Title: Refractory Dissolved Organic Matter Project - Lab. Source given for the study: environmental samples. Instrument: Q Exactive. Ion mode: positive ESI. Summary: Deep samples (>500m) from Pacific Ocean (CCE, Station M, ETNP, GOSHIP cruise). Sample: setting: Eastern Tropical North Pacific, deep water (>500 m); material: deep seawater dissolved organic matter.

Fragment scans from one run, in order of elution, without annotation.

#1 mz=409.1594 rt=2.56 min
391.1506  999

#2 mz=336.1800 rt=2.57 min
276.0858  5; 277.1184  6; 290.1359  8; 291.1344  10; 304.1168  7; 305.1135  6; 318.0992  5; 318.1371  20; 318.1712  12; 319.1294  19; 336.1816  999

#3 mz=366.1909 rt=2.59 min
307.1296  10; 317.1142  8; 321.1422  13; 335.1237  18; 348.1490  10; 349.1035  11; 349.1404  47; 349.1779  21; 366.1924  999

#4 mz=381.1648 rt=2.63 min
244.1293  19; 321.1472  17; 334.1646  15; 335.1263  14; 349.1420  23; 362.1298  32; 362.1628  24; 362.1985  13; 363.1180  29; 363.1566  52; 363.1971  13; 381.1674  999

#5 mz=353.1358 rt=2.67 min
335.1236  140; 335.1616  186; 353.1348  999

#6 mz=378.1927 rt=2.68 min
361.1428  18; 378.1918  999

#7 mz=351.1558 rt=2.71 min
319.1313  14; 333.1466  35; 351.1577  999

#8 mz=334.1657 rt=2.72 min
333.1471  8; 333.1866  16; 333.2223  8; 334.1305  123; 334.1674  999; 334.2032  675; 334.2400  60

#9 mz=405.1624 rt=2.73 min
154.0604  40; 256.0927  46; 286.1027  442; 387.1538  30; 405.1646  999

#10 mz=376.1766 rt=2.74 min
375.1548  77; 375.1943  110; 375.2323  29; 376.1412  126; 376.1757  999; 376.2156  535

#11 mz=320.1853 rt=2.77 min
302.1398  6; 320.1863  999

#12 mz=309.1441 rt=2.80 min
247.1437  38; 248.1286  17; 249.1232  25; 259.1080  14; 263.1082  14; 263.1386  41; 264.1229  14; 265.1538  61; 277.1178  71; 291.0988  30; 291.1338  118; 291.1715  13; 292.1169  27; 309.1454  999

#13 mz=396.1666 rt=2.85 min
378.1580  999

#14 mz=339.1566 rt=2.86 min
279.1358  24; 293.1509  21; 307.1267  36; 321.1461  81; 321.1838  21; 339.1576  999

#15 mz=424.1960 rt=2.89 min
65.9097  11; 99.0862  11; 144.1683  11; 232.9239  11; 244.9471  11; 306.9780  12; 339.1731  11; 350.7530  16; 361.3191  12; 364.1766  19; 390.1614  11; 406.1524  30; 407.1844  24; 424.1958  999

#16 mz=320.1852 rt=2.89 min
302.1047  5; 302.1409  12; 302.1718  10; 303.1293  6; 320.1862  999

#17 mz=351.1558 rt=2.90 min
333.1445  27; 351.1576  999

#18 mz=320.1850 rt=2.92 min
319.1700  12; 319.2055  8; 320.1150  57; 320.1514  349; 320.1874  999; 320.2230  310

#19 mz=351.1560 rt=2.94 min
350.1594  92; 350.1922  999; 350.2340  224; 351.1204  48; 351.1567  606; 351.1948  734; 351.2358  114

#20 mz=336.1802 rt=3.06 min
261.1243  181; 263.0997  203; 277.1174  417; 287.1012  222; 291.1317  628; 292.1169  241; 295.1284  175; 305.1118  899; 305.1483  434; 309.1447  183; 319.0886  135; 319.1272  999; 319.1650  454; 320.1141  239

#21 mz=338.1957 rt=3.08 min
321.1445  14; 338.1977  999

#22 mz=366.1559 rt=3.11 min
349.1412  999

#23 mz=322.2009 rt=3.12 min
276.1212  6; 291.1344  8; 304.1195  6; 304.1577  5; 305.1150  6; 305.1510  13; 322.2024  999

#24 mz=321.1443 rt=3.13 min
304.1165  719; 321.1476  999

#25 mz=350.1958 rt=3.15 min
304.1539  5; 306.1809  6; 318.1352  7; 332.1138  8; 332.1516  11; 332.1863  17; 350.1966  999

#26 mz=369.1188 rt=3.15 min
179.8205  226; 222.2608  227; 252.1235  556; 292.1184  454; 296.1133  659; 310.1295  522; 310.1655  222; 320.1146  403; 324.1464  449; 334.1295  395; 334.1656  381; 338.1272  618; 352.1406  587; 352.1800  999

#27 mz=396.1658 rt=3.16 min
379.1524  999

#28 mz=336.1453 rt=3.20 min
121.0318  151; 138.0897  268; 204.9608  192; 259.1019  136; 277.1147  472; 287.1013  240; 291.1322  326; 292.1158  145; 305.1126  999; 305.1490  353; 319.1281  832; 319.1645  360; 320.1151  191; 320.1494  147

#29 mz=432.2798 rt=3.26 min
414.1616  999

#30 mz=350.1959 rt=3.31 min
332.1869  13; 350.1968  999

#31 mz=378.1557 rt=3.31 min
273.1156  215; 301.1171  250; 305.1130  206; 315.1279  182; 319.1284  554; 329.1125  267; 333.1437  423; 335.1590  186; 347.1240  999; 347.1603  428; 351.1561  207; 361.1394  966; 361.1767  421; 362.1242  196

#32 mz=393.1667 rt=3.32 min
315.1336  27; 319.1295  42; 333.1093  36; 333.1463  64; 343.1311  31; 347.1248  48; 347.1624  64; 357.1427  34; 361.1040  52; 361.1422  141; 375.1188  58; 375.1576  169; 375.1960  41; 393.1682  999

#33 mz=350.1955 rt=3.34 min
291.1345  405; 305.1502  308; 319.1301  857; 333.1461  999

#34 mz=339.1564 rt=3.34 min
265.1183  52; 279.1346  59; 293.1487  42; 294.1339  59; 307.1279  99; 321.1437  115; 339.1554  999

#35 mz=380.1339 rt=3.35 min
58.9065  385; 87.8968  357; 95.9202  349; 96.9241  358; 99.8772  337; 116.8430  374; 127.0857  331; 147.1628  342; 187.9051  332; 264.8772  404; 285.1068  378; 307.1279  434; 349.1378  724; 363.1554  999

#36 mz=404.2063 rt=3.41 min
372.1471  6; 386.1631  7; 404.2077  999

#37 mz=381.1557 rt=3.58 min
52.9195  59; 111.1385  62; 128.0253  75; 135.0145  70; 147.8540  65; 381.1500  999

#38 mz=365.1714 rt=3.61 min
288.1246  263; 292.1197  212; 306.1368  257; 320.1137  314; 320.1561  299; 320.1869  213; 321.1462  271; 330.1353  272; 334.0936  258; 334.1320  608; 348.1085  477; 348.1468  999; 348.1822  362; 365.1736  581

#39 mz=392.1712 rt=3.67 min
69.0555  137; 172.9635  142; 229.0745  138; 315.1345  149; 315.1699  167; 319.1293  343; 333.1466  450; 343.1275  179; 347.1620  421; 361.1005  177; 361.1409  926; 361.1781  297; 375.1570  999; 375.1955  506

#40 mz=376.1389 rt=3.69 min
316.1155  14; 376.1384  999

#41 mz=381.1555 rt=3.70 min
51.9823  731; 62.0316  710; 83.8813  983; 119.0120  814; 147.1083  775; 179.9566  999; 181.1432  784; 204.1630  809; 222.7434  808; 306.2048  836; 354.1640  857; 373.1100  806

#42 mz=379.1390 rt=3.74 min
319.1281  695; 333.1439  425; 347.1237  973; 347.1612  860; 361.1447  999; 361.1727  946

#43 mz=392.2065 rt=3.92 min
286.1089  6; 314.1766  7; 328.1906  8; 332.1848  14; 346.2007  17; 360.1087  5; 360.1472  12; 360.1840  6; 374.1615  10; 374.1986  16; 392.2055  999

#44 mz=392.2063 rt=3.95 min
124.1244  7; 296.1671  7; 318.1674  5; 328.1895  9; 332.1868  8; 346.1680  6; 346.2009  13; 360.1081  6; 360.1447  15; 360.1812  8; 374.1222  8; 374.1620  9; 374.1969  12; 392.2055  999

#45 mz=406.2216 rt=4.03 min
388.2124  17; 406.2220  999

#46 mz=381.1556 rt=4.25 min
257.1169  232; 261.1121  197; 285.1129  200; 289.1161  193; 303.1300  189; 307.1299  339; 317.1082  190; 321.1448  518; 331.1285  278; 335.1583  348; 349.1405  999; 349.1770  404; 363.1564  705; 363.1933  327

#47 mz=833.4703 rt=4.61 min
833.4686  999

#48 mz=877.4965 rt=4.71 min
533.6064  6; 877.4945  999

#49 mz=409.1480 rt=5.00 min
331.1296  23; 335.1269  30; 335.1613  33; 347.1473  25; 349.1384  39; 349.1777  28; 363.1539  25; 377.1366  51; 377.1738  55; 381.1728  23; 391.1438  43; 391.1886  38; 391.2294  22; 409.1449  999

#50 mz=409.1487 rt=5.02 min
377.1734  53; 409.1437  999

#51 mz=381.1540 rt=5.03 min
243.1007  548; 247.0957  396; 257.0797  403; 261.1122  431; 275.1258  483; 285.1112  679; 289.1083  437; 303.1229  567; 317.1389  480; 321.1440  864; 331.1212  465; 335.1600  494; 349.1446  984; 363.1541  999

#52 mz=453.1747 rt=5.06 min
82.9149  144; 92.0993  148; 114.0912  398; 170.9497  154; 209.1650  300; 228.1563  149; 276.7282  277; 322.2515  148; 324.7589  161; 333.2704  854; 381.3022  228; 389.8102  999; 409.6727  147; 421.1637  342

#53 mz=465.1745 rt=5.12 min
68.9874  10; 76.0106  9; 103.1076  10; 109.1101  11; 265.1572  9; 288.9017  10; 376.9795  15; 405.2105  11; 421.1485  20; 433.1575  20; 433.2019  11; 447.1700  24; 455.3778  10; 465.1809  999

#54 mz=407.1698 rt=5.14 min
224.0053  286; 261.8754  317; 290.3479  295; 319.1334  322; 331.1690  296; 347.1219  662; 347.1619  744; 358.9454  284; 363.1396  311; 375.1539  999; 375.1923  578; 379.1490  476; 379.1947  437; 402.6646  277

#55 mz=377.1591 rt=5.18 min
281.1141  206; 285.1223  215; 285.1496  234; 299.1268  270; 303.1277  333; 317.1044  455; 317.1534  680; 331.1556  343; 344.2225  267; 345.1035  234; 345.1434  999; 345.2244  411; 359.1590  625; 359.1963  411

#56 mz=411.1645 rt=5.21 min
231.1023  86; 245.1178  76; 259.0949  88; 273.1126  74; 287.0899  77; 301.1075  75; 319.1239  81; 333.1379  115; 337.1414  96; 351.1239  79; 351.1573  107; 379.1571  185; 393.1592  106; 411.1593  999

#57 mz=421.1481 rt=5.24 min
75.0809  8; 175.2218  8; 306.3409  8; 329.1090  11; 361.1398  12; 361.1752  14; 377.1566  14; 381.0546  8; 389.1295  15; 389.1727  21; 398.2571  7; 403.1362  19; 403.1862  9; 421.1441  999

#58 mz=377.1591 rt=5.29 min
271.1337  23; 281.1183  21; 285.1481  24; 299.1302  30; 303.1252  21; 317.1102  34; 317.1498  51; 331.1656  26; 345.1454  67; 349.1445  19; 349.1798  20; 359.1170  28; 359.1591  42; 377.1606  999

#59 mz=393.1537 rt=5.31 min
361.1432  54; 393.1513  999

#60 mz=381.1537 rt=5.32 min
233.1148  50; 243.1026  90; 257.1168  65; 285.1136  106; 285.1485  75; 303.1255  93; 307.1323  72; 317.1054  62; 317.1428  66; 321.1522  156; 349.1382  230; 353.1759  76; 363.1456  47; 381.1492  999

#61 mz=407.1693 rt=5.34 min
375.1563  58; 407.1743  999

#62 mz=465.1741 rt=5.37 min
243.2131  10; 247.0761  9; 361.1628  16; 403.1753  20; 404.1749  9; 405.1625  17; 419.1742  16; 419.4456  12; 421.1483  23; 421.1865  21; 429.1511  9; 433.1577  20; 447.1713  31; 465.1798  999

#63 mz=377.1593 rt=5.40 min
345.1421  68; 377.1582  999

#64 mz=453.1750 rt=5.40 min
76.9143  24; 88.0922  14; 137.0953  14; 158.1676  15; 363.1981  22; 391.1365  26; 391.1757  20; 393.1684  29; 407.1801  28; 409.1466  40; 421.1122  34; 435.1712  35; 442.7908  14; 453.1790  999

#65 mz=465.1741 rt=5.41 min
149.8640  8; 163.9155  8; 216.1405  9; 263.2415  8; 373.1401  8; 378.1513  9; 403.1729  14; 405.1215  14; 419.1766  9; 421.1467  19; 421.1881  12; 433.1563  20; 447.1649  26; 465.1786  999

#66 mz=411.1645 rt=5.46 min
217.1211  59; 231.1009  61; 253.1197  60; 273.1111  88; 283.1324  65; 287.1276  62; 323.1247  76; 323.1645  58; 333.1420  86; 337.1409  90; 351.1626  120; 379.1500  92; 393.1619  112; 411.1593  999

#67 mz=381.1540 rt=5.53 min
69.0406  34; 77.0976  33; 163.0759  39; 185.0314  33; 233.1164  48; 275.1299  35; 285.1122  49; 285.1468  38; 305.0844  34; 307.1345  38; 317.1431  39; 335.1593  57; 349.1380  68; 381.1489  999

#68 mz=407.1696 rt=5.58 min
274.1449  14; 287.1272  11; 303.1221  20; 315.1249  19; 333.1374  16; 347.1251  18; 347.1623  29; 363.1423  30; 375.1045  30; 375.1561  41; 375.1943  18; 389.1249  23; 389.1659  32; 407.1727  999

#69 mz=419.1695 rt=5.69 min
387.1916  39; 419.1727  999

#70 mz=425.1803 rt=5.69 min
273.1123  79; 287.1281  95; 329.1379  112; 333.1365  73; 351.1571  102; 365.1411  97; 365.1734  81; 375.1464  89; 379.1921  78; 381.1561  79; 393.1180  114; 393.1722  162; 407.1778  85; 425.1840  999

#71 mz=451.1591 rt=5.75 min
450.1693  43; 450.2884  175; 451.1525  999; 451.1996  195; 451.2903  62

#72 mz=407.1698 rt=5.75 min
199.0741  9; 273.1094  9; 329.1403  15; 333.1471  15; 334.9498  9; 345.1347  13; 347.1234  12; 347.1624  34; 363.1430  23; 363.1782  14; 375.1095  16; 375.1553  23; 389.1635  26; 407.1709  999

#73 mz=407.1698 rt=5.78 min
180.2067  9; 245.8746  10; 287.1291  15; 333.1451  13; 347.1567  19; 361.1736  15; 363.1409  16; 363.1809  16; 375.1062  14; 375.1557  34; 379.1585  18; 389.1623  17; 389.2087  12; 407.1714  999

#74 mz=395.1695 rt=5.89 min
257.1178  122; 271.1328  81; 275.1269  75; 285.1108  89; 299.1278  94; 303.1243  103; 317.1386  135; 335.1117  75; 335.1587  95; 345.1328  73; 363.1439  79; 377.1731  103; 383.9986  97; 395.1729  999

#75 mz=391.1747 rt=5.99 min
271.1335  30; 285.1474  24; 299.1268  25; 313.1436  24; 317.1456  23; 331.1194  33; 331.1614  31; 347.1472  33; 359.1106  41; 359.1566  38; 363.1620  29; 373.1716  44; 383.9985  44; 391.1764  999

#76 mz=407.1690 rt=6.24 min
406.2943  57; 407.1299  407; 407.1691  999; 407.2910  59

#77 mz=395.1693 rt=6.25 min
243.0994  407; 257.1160  430; 271.1312  653; 275.1257  463; 285.1108  698; 289.1414  615; 303.1209  738; 317.1380  999; 335.1218  452; 335.1598  706; 349.1743  638; 363.1601  587; 377.1583  940; 383.9975  912

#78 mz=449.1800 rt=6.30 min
448.2160  55; 448.2957  988; 449.1404  168; 449.1815  999; 449.3002  214

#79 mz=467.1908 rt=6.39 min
99.1326  291; 114.9384  290; 130.1545  334; 307.1367  296; 389.1719  306; 405.1913  524; 407.0205  348; 407.1317  561; 407.1847  489; 423.1644  833; 435.1276  698; 435.1655  784; 449.1843  999; 456.0044  427

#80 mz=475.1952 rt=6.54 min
163.0760  10; 305.1130  8; 309.1466  7; 331.1187  8; 351.1592  7; 413.1976  11; 415.1784  15; 431.1671  12; 431.2067  16; 443.1751  14; 456.2848  26; 457.1886  21; 457.2916  14; 475.2015  999

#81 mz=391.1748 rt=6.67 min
383.9980  44; 391.1741  999

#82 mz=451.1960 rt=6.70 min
407.1638  999

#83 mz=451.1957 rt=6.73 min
219.1005  421; 241.0864  364; 295.1321  386; 299.1328  264; 327.1251  259; 331.1531  374; 389.1971  476; 391.1405  508; 391.1880  727; 407.1640  999; 407.2086  431; 419.1222  925; 419.1788  695; 433.1903  766

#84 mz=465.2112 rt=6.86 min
433.1478  71; 465.2163  999

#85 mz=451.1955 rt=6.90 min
419.1738  999; 433.1837  898

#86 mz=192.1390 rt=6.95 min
100.0753  18; 119.0489  292; 192.1379  999

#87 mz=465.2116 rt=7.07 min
433.1416  999

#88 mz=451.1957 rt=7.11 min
239.1067  21; 281.1156  21; 313.1426  22; 331.1542  30; 341.1368  23; 355.1533  23; 359.1499  23; 373.1656  35; 391.1800  27; 407.2027  20; 419.1304  25; 419.1736  46; 433.1834  33; 451.2011  999

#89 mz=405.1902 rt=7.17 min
267.1372  87; 271.1319  88; 285.1469  100; 299.1297  87; 299.1620  100; 313.1419  109; 327.1573  175; 331.1535  92; 345.1691  196; 355.1529  101; 359.1839  91; 373.1644  132; 387.1791  135; 405.1935  999

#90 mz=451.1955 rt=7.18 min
391.1818  35; 419.1736  52; 433.1819  35; 451.2010  999

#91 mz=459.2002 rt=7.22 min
92.0521  11; 353.1762  13; 367.1555  12; 385.1677  14; 395.1889  13; 399.1822  19; 401.0020  20; 415.1714  18; 415.2126  23; 419.0116  15; 427.1769  14; 441.1871  16; 443.0497  22; 459.2048  999
